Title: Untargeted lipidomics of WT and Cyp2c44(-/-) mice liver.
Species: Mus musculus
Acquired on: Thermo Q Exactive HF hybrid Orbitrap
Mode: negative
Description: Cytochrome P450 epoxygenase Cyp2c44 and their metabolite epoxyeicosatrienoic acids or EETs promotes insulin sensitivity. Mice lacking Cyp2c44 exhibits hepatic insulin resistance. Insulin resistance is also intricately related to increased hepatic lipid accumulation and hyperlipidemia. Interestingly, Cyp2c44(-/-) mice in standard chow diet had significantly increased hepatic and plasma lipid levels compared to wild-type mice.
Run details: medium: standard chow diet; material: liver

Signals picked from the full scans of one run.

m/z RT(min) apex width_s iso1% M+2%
882.7675 1.34 1.5e5 4 - -
230.9000 1.34 1.5e5 7 - -
610.8167 1.34 1.5e5 7 - -
722.7871 1.34 1.5e5 5 - -
225.0618 1.34 1.4e5 9 - -
654.7985 1.34 1.4e5 5 - -
803.8206 1.34 1.4e5 6 - -
733.3629 1.34 1.4e5 4 - -
315.5500 1.34 1.4e5 7 - -
531.9325 1.34 1.2e5 7 - -
463.9449 1.34 1.2e5 7 - -
200.1198 1.34 1.1e5 51 - -
700.9119 1.34 1.1e5 4 - -
950.7560 1.34 1.0e5 5 - -
203.0189 1.36 9.2e5 8 - -
292.9883 1.36 7.6e5 8 - -
552.8588 1.36 4.6e5 8 - -
360.9755 1.36 4.3e5 7 - -
474.9686 1.36 3.9e5 8 - -
406.9815 1.36 3.4e5 8 - -
295.0803 1.36 3.0e5 15 - -
287.0015 1.36 2.7e5 7 - -
403.0487 1.36 2.6e5 8 - -
228.9029 1.36 2.4e5 7 - -
542.9566 1.36 2.4e5 7 - -
564.9366 1.36 2.4e5 7 - -
496.9506 1.36 2.3e5 7 - -
312.0961 1.36 2.3e5 8 - -
348.8965 1.36 2.1e5 9 - -
248.9758 1.36 1.9e5 8 - -
471.0355 1.36 1.8e5 7 - -
249.0326 1.36 1.6e5 8 - -
735.8324 1.36 1.6e5 5 - -
260.9773 1.36 1.4e5 7 - -
586.8113 1.36 1.4e5 5 - -
678.9309 1.36 1.4e5 5 - -
266.9327 1.36 1.3e5 8 - -
499.0427 1.36 1.1e5 5 - -
267.0737 1.38 9.0e5 10 - -
219.0137 1.38 3.9e5 8 - -
